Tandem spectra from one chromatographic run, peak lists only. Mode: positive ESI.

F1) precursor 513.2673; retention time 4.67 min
"mass/charge","Height"
"513.2711","999"
"511.2463","113"
"455.2280","80"
"453.2172","78"
"166.1004","64"
"205.0773","64"
"140.0735","60"
"349.1777","60"
"190.1339","58"
"149.1328","55"
"349.0282","51"
"511.1782","51"
"411.1376","49"
"458.5423","49"
"510.2292","49"
"171.1409","47"
"267.0962","47"
"475.8036","47"
"363.1312","46"
"452.1124","46"
"464.8052","46"
"119.0858","44"
"217.0560","42"
"194.1076","40"
"229.0332","40"
"378.2804","40"
"451.2935","40"
"453.1715","40"
"216.1738","38"
"465.0020","38"
"451.2625","36"
"245.1904","35"
"390.1816","35"
"397.1410","35"
"219.0136","33"
"244.8804","33"

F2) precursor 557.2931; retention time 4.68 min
"mass/charge","Height"
"557.2954","999"
"555.2421","86"
"144.0770","61"
"131.0865","43"
"155.1015","42"
"389.2341","41"
"554.2710","41"
"179.0457","40"
"555.2830","39"
"435.2349","38"
"554.3610","38"
"135.1179","37"
"159.1395","36"
"517.7335","33"
"259.1572","32"
"409.1929","32"
"433.2511","32"
"436.1975","32"
"553.2252","32"
"312.1836","31"
"435.1982","30"
"481.2508","28"
"491.8159","28"
"87.0436","27"
"111.1179","27"
"267.1650","27"
"502.9951","27"
"101.0617","26"
"175.1529","26"
"259.0631","26"
"428.2315","26"
"207.1673","26"
"79.0535","25"
"124.0689","25"
"293.8985","25"
"333.2025","25"

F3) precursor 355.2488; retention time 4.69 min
"mass/charge","Height"
"355.2449","999"
"268.1364","147"
"98.9848","125"
"135.1274","96"
"263.9230","91"
"159.1148","85"
"319.2343","85"
"149.9770","77"
"161.1176","77"
"193.1212","77"
"79.0533","69"
"230.9268","69"
"336.2745","64"
"337.2260","64"
"203.0910","59"
"195.1413","56"
"197.0802","56"
"353.2100","56"
"240.9075","53"
"171.0129","51"
"240.1281","51"
"314.1717","51"
"295.1463","48"

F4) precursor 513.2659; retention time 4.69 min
"mass/charge","Height"
"513.2658","999"
"511.2828","113"
"391.1645","108"
"171.1546","106"
"415.2822","93"
"394.0255","89"
"476.0081","89"
"335.2205","86"
"403.1704","84"
"477.3024","76"
"99.0805","74"
"161.0974","74"
"506.2624","74"
"254.1439","71"
"258.1014","71"
"430.1620","71"
"505.2797","71"
"511.1949","71"
"86.0978","69"
"193.1210","69"
"217.1852","69"
"117.0525","66"
"172.9512","66"
"254.1716","66"
"411.1286","64"
"235.8735","59"
"331.1552","59"
"347.1894","59"
"229.0992","57"
"331.1907","57"
"394.2208","57"
"463.3049","57"
"133.0847","54"
"161.1354","54"
"189.1267","54"
"247.1209","54"

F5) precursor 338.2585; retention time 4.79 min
"mass/charge","Height"
"171.1367","999"
"321.2279","219"
"172.1410","143"
"322.2324","88"
"81.0707","84"
"304.1854","68"
"245.1160","66"
"327.6937","66"
"117.0902","56"
"247.0931","56"
"149.0363","54"
"291.9781","52"
"304.3132","48"
"269.0975","42"
"326.2453","42"
"124.1203","40"
"185.1317","40"

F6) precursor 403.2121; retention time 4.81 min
"mass/charge","Height"
"401.2152","999"
"403.2105","436"
"343.1287","138"
"386.3163","130"
"223.1635","108"
"128.0625","103"
"277.0085","100"
"181.0079","97"
"267.1474","92"
"350.2511","92"
"80.0541","84"
"91.0545","84"
"95.0890","84"
"227.1261","81"
"271.1269","81"
"231.0444","76"
"226.1631","70"
"274.2177","70"
"246.0531","68"
"383.2012","68"
"383.2914","68"
"289.9367","65"
"349.1943","65"
"129.0677","60"
"257.1313","60"
"341.1256","60"
"342.1595","60"
"145.0999","57"
"234.1257","57"
"387.1377","57"
"176.0707","51"
"357.1690","51"
"358.0151","51"
"191.0169","49"
"278.2216","49"
"384.7669","49"

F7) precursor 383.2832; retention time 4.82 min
"mass/charge","Height"
"171.1384","999"
"365.2552","127"
"172.1395","92"

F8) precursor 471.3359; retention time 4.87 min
"mass/charge","Height"
"171.1386","999"
"453.3054","153"
"172.1426","111"
"471.3328","41"

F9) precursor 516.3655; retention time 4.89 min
"mass/charge","Height"
"171.1385","999"
"514.3580","201"
"497.3330","179"
"172.1419","105"
"498.3347","48"
"89.0598","47"
"133.0861","42"

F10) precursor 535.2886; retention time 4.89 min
"mass/charge","Height"
"533.2932","999"
"535.2910","774"
"439.2672","99"
"171.1391","67"
"457.2408","54"
"445.2534","53"
"89.0602","48"
"218.1815","43"
"159.1174","42"

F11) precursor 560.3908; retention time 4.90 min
"mass/charge","Height"
"171.1383","999"
"558.3854","353"
"541.3590","160"
"172.1418","107"
"133.0859","54"
"89.0600","49"
"542.3634","49"

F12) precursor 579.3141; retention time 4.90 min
"mass/charge","Height"
"579.3171","999"
"577.3209","364"
"401.2902","107"
"171.1369","98"
"305.1553","64"
"118.0881","62"
"483.2896","43"
"501.3117","39"
"379.2968","34"
"484.3100","30"
"459.2806","30"
"220.1026","29"
"337.1944","29"
"177.1183","28"
"323.1768","28"
"358.1701","28"
"399.3072","28"
"143.0254","27"
"261.1902","27"
"577.4529","27"
"201.1627","26"
"233.0657","26"
"218.1019","25"
"132.8689","25"
"159.1095","25"
"509.2921","25"
"135.1183","23"
"313.1855","23"
"377.2314","23"
"535.7081","23"
"546.5607","23"
"130.0878","22"
"239.1539","22"
"500.0714","21"
"147.1210","21"
"277.1287","21"

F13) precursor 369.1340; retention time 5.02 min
"mass/charge","Height"
"177.0558","999"
"369.1353","707"
"145.0284","603"
"285.1132","599"
"367.3362","355"
"253.0881","310"
"161.0614","258"
"151.0779","254"
"245.0841","178"
"178.0587","159"
"175.0772","151"
"219.0676","149"
"136.0518","129"
"225.0889","102"
"226.0899","100"
"183.1864","78"
"151.0407","67"
"165.0678","59"
"286.1057","59"
"149.0613","55"
"220.0805","54"
"330.3369","54"
"146.0337","47"
"246.0827","47"
"197.0925","45"
"244.0706","45"
"260.1205","45"
"138.1289","44"

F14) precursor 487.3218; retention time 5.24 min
"mass/charge","Height"
"487.3276","999"
"247.1668","264"
"353.2198","244"
"421.1296","238"
"444.1508","221"
"365.2296","199"
"173.1319","185"
"485.2262","162"
"119.0849","148"
"133.1033","133"
"307.1935","133"
"442.1742","131"
"185.0284","125"
"449.1591","119"
"135.1154","111"
"130.9827","105"
"364.6752","105"
"420.1758","105"
"437.1827","105"
"217.1949","102"
"485.3141","102"
"175.1590","99"
"413.2552","99"
"174.1486","94"
"248.1774","94"
"285.1335","94"
"403.1125","94"
"95.0855","91"
"447.1554","91"
"311.0267","88"
"419.1928","88"
"149.1390","85"
"166.0961","85"
"179.1437","85"
"109.0998","82"
"81.0714","79"

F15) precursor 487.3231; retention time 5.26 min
"mass/charge","Height"
"487.3240","999"
"485.3087","242"
"444.1541","216"
"145.1013","207"
"133.1015","183"
"249.1798","172"
"426.1420","164"
"131.0843","146"
"353.2311","144"
"427.2287","135"
"413.2605","133"
"419.1766","131"
"229.1543","124"
"421.1449","116"
"188.1509","105"
"245.1875","105"
"403.1264","98"
"150.0785","89"
"185.1399","87"
"191.1441","85"
"247.1674","85"
"411.2485","83"
"154.0779","79"
"163.1495","76"
"165.1264","76"
"442.1985","76"
"187.1577","74"
"139.1451","72"
"384.9214","72"
"165.0353","70"
"293.2150","70"
"368.2194","70"
"119.0890","68"
"175.1114","68"
"207.1472","68"
"298.9703","68"

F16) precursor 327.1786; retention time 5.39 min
"mass/charge","Height"
"327.1790","999"
"91.0554","247"
"207.1751","151"
"115.0596","85"
"149.1137","82"
"85.0642","78"
"190.1691","73"
"92.0575","71"
"133.1026","71"
"234.1000","69"
"245.0836","69"
"109.0976","60"
"289.1413","60"
"89.0562","57"
"131.0427","57"
"151.1093","55"
"295.2248","55"
"97.0648","53"
"267.1866","53"
"193.9765","48"
"325.1520","48"
"177.0207","46"
"91.0295","44"
"317.1710","44"
"249.1854","41"
"159.1144","39"
"255.0905","39"
"185.0298","37"
"325.2554","37"

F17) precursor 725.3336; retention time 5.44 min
"mass/charge","Height"
"725.3350","999"
"665.3161","272"
"605.2889","208"
"723.4218","199"
"667.3107","179"
"485.2494","150"
"545.2649","128"
"147.1130","124"
"425.2303","107"
"225.1580","91"
"169.1054","86"
"156.0931","85"
"610.9100","79"
"723.3156","77"
"195.1145","73"
"240.1886","73"
"285.1863","73"
"289.0927","70"
"89.0586","68"
"357.1493","68"
"559.7889","65"
"486.9423","63"
"393.2006","62"
"369.2440","60"
"410.2448","60"
"606.3041","60"
"699.3998","60"
"199.1037","59"
"666.3077","59"
"722.4127","59"
"284.1732","57"
"149.1359","56"
"103.0527","54"
"226.1652","54"
"365.2190","54"
"585.3136","54"

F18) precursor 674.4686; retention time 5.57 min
"mass/charge","Height"
"199.1702","999"
"674.4696","449"
"200.1743","137"
"657.4423","69"
"89.0600","57"
"133.0865","47"

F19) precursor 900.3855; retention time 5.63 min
"mass/charge","Height"
"900.3956","999"
"897.4101","919"
"898.4153","365"
"839.3502","349"
"840.3786","332"
"719.3185","304"
"779.3394","288"
"600.3238","202"
"599.2853","180"
"837.3842","180"
"897.5860","177"
"167.0815","160"
"898.4973","152"
"838.3832","149"
"896.9949","147"
"337.2451","144"
"277.1985","130"
"177.1127","127"
"417.2357","124"
"657.3170","124"
"525.2858","122"
"898.3639","119"
"338.2308","111"
"719.3666","111"
"337.2095","108"
"122.1015","105"
"335.2273","105"
"339.2529","105"
"81.0316","102"
"172.1232","102"
"426.7574","102"
"564.6928","102"
"780.3190","102"
"825.5381","102"
"130.0772","100"
"195.2154","100"

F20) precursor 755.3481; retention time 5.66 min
"mass/charge","Height"
"755.3459","999"
"753.3701","770"
"695.3243","263"
"693.3442","201"
"575.2767","165"
"635.2961","146"
"253.1950","110"
"455.2395","107"
"133.0878","99"
"145.0996","93"
"696.3377","92"
"752.3540","86"
"185.1315","83"
"694.3542","77"
"177.1127","73"
"657.3794","73"
"573.2837","71"
"633.3298","71"
"89.0613","69"
"313.2122","66"
"200.1503","62"
"371.1662","61"
"213.1072","58"
"453.2645","58"
"295.8431","57"
"321.6738","57"
"395.2253","56"
"171.1103","53"
"663.4138","53"
"311.2358","52"
"697.3190","52"
"254.2025","51"
"670.0574","50"
"574.3087","48"
"725.3763","48"
"558.0085","46"

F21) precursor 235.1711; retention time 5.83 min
"mass/charge","Height"
"235.1707","999"
"179.1045","182"
"161.0973","48"
"146.8342","26"
"220.1435","21"

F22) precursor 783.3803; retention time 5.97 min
"mass/charge","Height"
"781.3953","999"
"783.3815","957"
"723.3571","245"
"543.2915","210"
"721.3727","179"
"663.3351","174"
"661.3474","133"
"722.3948","125"
"133.0895","122"
"603.3199","118"
"779.3812","106"
"541.3127","104"
"724.3644","104"
"481.2957","91"
"780.3863","91"
"781.4854","88"
"159.1134","84"
"776.0104","75"
"423.2509","73"
"211.1466","69"
"664.3491","68"
"276.1614","65"
"484.2640","65"
"190.1209","62"
"439.2953","62"
"779.4721","62"
"421.2712","61"
"605.3663","61"
"722.3535","61"
"723.4882","61"
"601.3274","60"
"399.2509","57"
"709.9338","57"
"225.1504","53"
"339.2607","53"
"363.2251","53"

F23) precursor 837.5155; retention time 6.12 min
"mass/charge","Height"
"227.2015","999"
"835.0222","474"
"835.5273","442"
"834.5765","434"
"133.0855","293"
"89.0598","228"
"835.5747","225"
"228.2038","156"
"177.1135","125"
"291.2312","92"
"247.2057","77"
"87.0425","56"
"265.1674","50"
"131.0701","46"
"817.5516","45"
"495.2580","44"
"834.0536","43"
"221.1391","41"
"117.0914","40"

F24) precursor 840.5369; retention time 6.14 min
"mass/charge","Height"
"840.5380","999"
"837.5046","59"
"838.0038","50"
"227.2020","38"
"838.5051","31"
"228.2043","28"
"836.5815","24"
"639.3584","20"
"133.0858","16"
"837.5795","14"
"89.0598","13"
"839.0128","13"

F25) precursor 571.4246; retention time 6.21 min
"mass/charge","Height"
"227.2013","999"
"228.2047","148"
"553.3963","147"
"571.4249","99"
"133.0860","42"
"554.3999","41"

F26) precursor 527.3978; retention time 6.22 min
"mass/charge","Height"
"227.2011","999"
"228.2046","148"
"509.3691","144"
"133.0863","47"
"510.3725","45"
"527.3999","44"

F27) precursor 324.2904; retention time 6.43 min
"mass/charge","Height"
"324.2924","999"
"109.1002","134"
"308.2713","127"
"95.0831","108"
"283.2722","103"
"282.2842","97"
"307.2787","95"
"83.0791","84"
"175.1568","76"
"91.0551","71"
"151.1444","71"
"205.1263","71"
"96.0889","69"
"105.0716","69"
"163.1465","69"
"296.2168","63"
"228.1936","61"
"161.1286","58"
"205.1876","58"
"137.0928","53"
"141.0941","53"
"309.2643","53"
"149.1208","50"
"322.2728","50"
"306.2865","45"
"107.0859","42"

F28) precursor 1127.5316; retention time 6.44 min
"mass/charge","Height"
"1127.5271","999"
"1125.5444","322"
"1067.4998","162"
"947.4532","93"
"827.4219","91"
"239.1821","90"
"1007.4805","85"
"1068.5125","85"
"1068.5367","85"
"1008.4874","82"
"887.4366","68"
"1069.5114","64"
"707.3779","64"
"767.4089","61"
"885.4567","60"
"1005.5088","60"
"223.1404","58"
"237.1646","58"
"1123.5872","57"
"199.1482","54"
"277.1984","54"
"1065.5266","54"
"945.5223","52"
"1124.5697","52"
"765.4291","46"
"948.4565","46"
"181.1078","45"
"1066.5277","43"
"506.3311","42"
"1067.4174","42"
"889.4419","40"
"197.1307","39"
"945.4668","38"
"159.1233","37"
"1088.7010","37"
"1123.5389","37"

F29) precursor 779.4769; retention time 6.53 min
"mass/charge","Height"
"779.4747","999"
"228.2039","77"
"227.2012","66"
"777.4954","59"
"775.5274","55"
"723.3916","45"
"177.1140","41"
"733.4669","31"
"777.4376","26"
"776.5347","25"
"325.2774","25"
"776.4863","25"
"776.4508","23"
"543.3305","23"
"777.5651","19"
"143.0868","18"
"601.3499","17"
"187.1448","17"
"481.2987","17"
"699.5359","16"
"133.0891","16"
"345.2298","16"
"679.9338","15"
"297.1683","14"
"585.3332","14"
"691.4708","14"
"776.9357","14"
"354.2529","14"
"663.3769","14"
"155.0736","13"
"326.2772","13"
"494.2837","13"
"251.1539","13"
"281.2402","13"
"582.4138","13"
"639.4323","13"

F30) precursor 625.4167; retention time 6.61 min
"mass/charge","Height"
"622.0292","999"
"227.2015","330"
"623.0328","273"
"540.0026","79"
"331.9547","62"
"477.9903","47"
"558.0164","45"

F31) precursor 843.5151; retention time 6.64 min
"mass/charge","Height"
"843.5109","999"
"840.4441","469"
"839.4440","266"
"841.4451","206"
"840.5491","90"
"839.5662","85"
"133.0876","79"
"779.4293","70"
"659.3761","68"
"780.4225","67"
"539.3315","61"
"480.3253","58"
"719.3944","58"
"540.3382","51"
"201.1106","47"
"227.1991","43"
"841.5264","41"
"292.2431","37"
"87.0433","36"
"721.3970","35"
"177.1143","34"
"479.2930","34"
"660.3674","34"
"841.3899","33"
"600.3515","32"
"173.1370","32"
"601.3582","32"
"363.2057","31"
"757.4346","31"
"135.1156","30"
"325.2732","29"
"781.4213","29"
"291.2330","28"
"276.1618","28"
"241.1944","26"
"579.3085","26"

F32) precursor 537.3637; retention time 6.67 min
"mass/charge","Height"
"227.2010","999"
"228.2042","176"
"255.2340","92"
"534.3320","58"

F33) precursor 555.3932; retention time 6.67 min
"mass/charge","Height"
"227.2012","999"
"228.2051","160"
"555.3911","87"
"255.2331","74"

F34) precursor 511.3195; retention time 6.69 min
"mass/charge","Height"
"227.2011","999"
"511.3200","382"
"255.2337","317"
"228.2066","176"
"89.0587","53"
"177.1124","43"
"133.0845","41"

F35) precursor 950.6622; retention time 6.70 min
"mass/charge","Height"
"255.2333","999"
"950.6631","325"
"256.2362","183"
"89.0601","57"
"133.0859","41"
"177.1121","40"

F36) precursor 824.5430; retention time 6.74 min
"mass/charge","Height"
"824.5437","999"
"595.3317","35"
"255.2326","31"
"256.2368","30"
"820.5884","18"

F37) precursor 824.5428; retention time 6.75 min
"mass/charge","Height"
"824.5428","999"
"255.2325","30"
"820.5906","21"
"595.3286","21"
"256.2363","15"

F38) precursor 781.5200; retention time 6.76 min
"mass/charge","Height"
"779.5130","999"
"781.5196","108"

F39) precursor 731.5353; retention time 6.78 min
"mass/charge","Height"
"255.2326","999"
"731.5360","266"
"256.2367","195"
"713.5052","108"
"133.0869","62"
"89.0594","41"

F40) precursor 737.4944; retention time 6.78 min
"mass/charge","Height"
"735.4874","999"
"737.4944","102"

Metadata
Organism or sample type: Homo sapiens
MS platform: maXis
Study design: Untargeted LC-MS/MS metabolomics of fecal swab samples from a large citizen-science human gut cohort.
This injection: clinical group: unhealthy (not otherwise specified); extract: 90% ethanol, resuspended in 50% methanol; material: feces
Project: AmericanGut3K dataset
Keywords: Fecal
Accession: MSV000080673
